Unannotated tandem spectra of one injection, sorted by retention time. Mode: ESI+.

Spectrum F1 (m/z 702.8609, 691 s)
# Dominant
226.951
# Major
158.964
# Minor
362.924, 90.976, 200.949, 209.080, 216.922, 218.920
# Trace
381.185, 430.902, 294.940, 355.178

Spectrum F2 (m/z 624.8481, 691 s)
# Dominant
622.029
# Major
623.034
# Minor
226.951, 540.008, 158.964, 477.986, 216.922
# Trace
558.019, 393.971, 455.988, 475.995, 621.945

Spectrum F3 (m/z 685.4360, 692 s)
# Dominant
685.436
# Trace
226.951

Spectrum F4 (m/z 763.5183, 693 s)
# Dominant
101.071, 226.951
# Major
216.923, 158.963
# Minor
352.898, 218.919, 362.924, 90.976, 102.073, 294.941, 354.894, 490.872, 200.950, 284.956
# Trace
420.886

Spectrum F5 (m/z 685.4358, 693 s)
# Dominant
685.436
# Trace
226.950

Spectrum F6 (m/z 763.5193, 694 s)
# Dominant
101.071, 226.951
# Minor
216.921, 158.963, 200.954, 352.897, 102.072, 362.926, 420.886, 354.895, 90.976
# Trace
218.921, 422.880, 420.959

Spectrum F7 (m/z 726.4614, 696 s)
# Dominant
685.436
# Major
686.439
# Minor
687.443

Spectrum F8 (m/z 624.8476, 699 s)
# Dominant
622.028
# Minor
623.033, 226.951, 540.004, 216.921
# Trace
558.015, 200.952, 158.963, 455.987, 477.988, 475.994, 393.969, 541.010, 90.977

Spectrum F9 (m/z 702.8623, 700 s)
# Dominant
226.951
# Major
158.964
# Minor
362.923, 200.951, 90.975
# Trace
80.947, 216.923, 430.908, 228.955, 294.938, 227.948

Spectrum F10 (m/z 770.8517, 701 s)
# Dominant
226.951
# Major
362.925, 158.964
# Minor
430.916, 294.935
# Trace
200.953, 218.919, 227.954, 181.084, 295.092, 156.988, 139.036

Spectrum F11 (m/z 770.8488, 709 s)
# Dominant
226.952
# Major
362.927
# Minor
158.965, 430.911, 294.938, 216.921, 90.977, 227.953
# Trace
200.952, 352.899, 218.920, 255.059

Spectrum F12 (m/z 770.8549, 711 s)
# Dominant
226.950
# Major
158.963, 362.929, 430.916
# Minor
294.937, 123.041, 363.926
# Trace
90.977, 227.951, 200.953

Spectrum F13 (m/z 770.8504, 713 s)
# Dominant
226.951
# Minor
158.965, 362.927, 90.977, 430.911, 294.939
# Trace
363.931, 227.952, 216.921, 200.956, 109.075, 298.976, 496.971, 223.094

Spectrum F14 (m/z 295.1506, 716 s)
# Dominant
90.977
# Minor
158.963, 179.066, 237.108, 235.095, 123.043
# Trace
238.119

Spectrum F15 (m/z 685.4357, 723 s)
# Dominant
685.435
# Minor
226.952
# Trace
158.964, 216.920, 683.443, 243.938, 683.626, 218.918, 311.146

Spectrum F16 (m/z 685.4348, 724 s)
# Dominant
685.436
# Minor
226.951
# Trace
216.922, 683.447, 158.963, 343.219, 683.367, 243.941, 225.070, 682.427

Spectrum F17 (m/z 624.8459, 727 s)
# Dominant
622.030
# Minor
623.034, 226.950, 540.003, 158.964, 216.920, 477.986
# Trace
475.997, 621.417, 90.975, 200.951, 455.985, 541.008, 558.016, 351.179, 393.972, 218.918

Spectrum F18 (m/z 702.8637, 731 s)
# Dominant
226.951
# Major
158.964
# Minor
362.926, 430.913, 90.978, 227.953, 294.938

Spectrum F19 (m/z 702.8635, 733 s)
# Dominant
226.951
# Major
158.963
# Minor
362.925, 294.937, 430.917, 227.954
# Trace
699.626, 90.975, 200.955, 195.097, 251.125

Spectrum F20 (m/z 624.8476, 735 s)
# Dominant
622.029
# Minor
623.033, 226.951, 540.007, 216.923, 158.963, 558.018
# Trace
477.993, 393.972, 541.007, 476.000, 90.975, 413.977, 455.991, 200.950, 218.920

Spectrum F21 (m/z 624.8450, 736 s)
# Dominant
622.027
# Minor
623.034, 226.950, 540.004, 158.963, 216.923
# Trace
477.989, 558.015, 90.976, 200.949, 393.969, 475.990

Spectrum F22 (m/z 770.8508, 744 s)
# Dominant
226.952
# Minor
362.927, 158.962, 430.910, 294.942
# Trace
90.976, 227.955, 200.952, 216.918

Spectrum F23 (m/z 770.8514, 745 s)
# Dominant
226.950
# Minor
362.926, 158.963, 430.912, 294.938
# Trace
227.953, 123.040, 431.915, 767.455

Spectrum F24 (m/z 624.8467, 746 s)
# Dominant
622.028
# Minor
623.030, 540.004, 226.951, 477.987
# Trace
216.922, 158.964, 455.986, 393.968, 558.018, 475.990, 90.976, 200.950

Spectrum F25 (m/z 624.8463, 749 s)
# Dominant
622.029
# Minor
623.034, 540.006, 216.922, 226.952, 200.951, 477.987
# Trace
158.964, 558.012, 393.972, 413.982, 455.990

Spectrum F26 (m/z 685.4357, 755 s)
# Dominant
685.437
# Minor
226.952, 158.965
# Trace
683.432, 216.920, 90.976, 123.042

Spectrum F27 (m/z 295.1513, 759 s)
# Dominant
90.976
# Major
158.963
# Minor
179.068, 237.109, 235.093
# Trace
162.999, 238.108

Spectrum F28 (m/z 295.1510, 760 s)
# Dominant
90.977
# Major
158.964, 237.109
# Minor
235.095, 179.069, 226.954, 195.098
# Trace
223.095, 158.188

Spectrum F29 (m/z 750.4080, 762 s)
# Dominant
709.381
# Major
711.379, 710.384, 226.950
# Minor
712.383, 216.922, 227.948, 90.976
# Trace
270.974, 713.373, 343.214, 158.966, 747.549

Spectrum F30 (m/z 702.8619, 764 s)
# Dominant
226.951
# Major
158.965
# Minor
362.924, 294.940, 90.976, 430.911
# Trace
227.956

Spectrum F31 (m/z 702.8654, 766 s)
# Dominant
226.950
# Minor
158.964, 362.924, 430.914, 90.977
# Trace
294.940, 228.954, 123.041, 227.958

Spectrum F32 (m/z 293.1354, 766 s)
# Dominant
90.976
# Major
158.963
# Minor
179.067, 237.107, 226.951, 235.093, 221.117, 195.096
# Trace
293.139

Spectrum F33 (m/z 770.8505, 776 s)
# Dominant
226.951
# Major
362.925, 158.964
# Minor
430.913, 294.937, 90.976
# Trace
227.955

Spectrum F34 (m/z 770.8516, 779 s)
# Dominant
226.951
# Major
362.926
# Minor
158.966, 430.915, 294.940
# Trace
200.951, 498.903, 197.076, 90.979, 431.905

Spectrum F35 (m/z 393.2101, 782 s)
# Dominant
393.210
# Minor
391.196, 90.976, 158.964, 335.181
# Trace
237.111, 163.073, 175.035

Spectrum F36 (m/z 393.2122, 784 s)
# Dominant
393.208
# Minor
391.193, 158.964, 90.975
# Trace
255.067, 173.015, 277.135, 121.062

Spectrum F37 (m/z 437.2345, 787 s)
# Dominant
437.235
# Major
184.887
# Minor
90.977, 371.157, 107.967, 252.871, 158.964
# Trace
142.937, 435.196

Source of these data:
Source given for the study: food metagenome
Instrument: maXis
Method: C18 RP-UHPLC maXis positive
Material: corn-soy-whey blend
Extract: methanol
Project: Peanut powders and RUSF
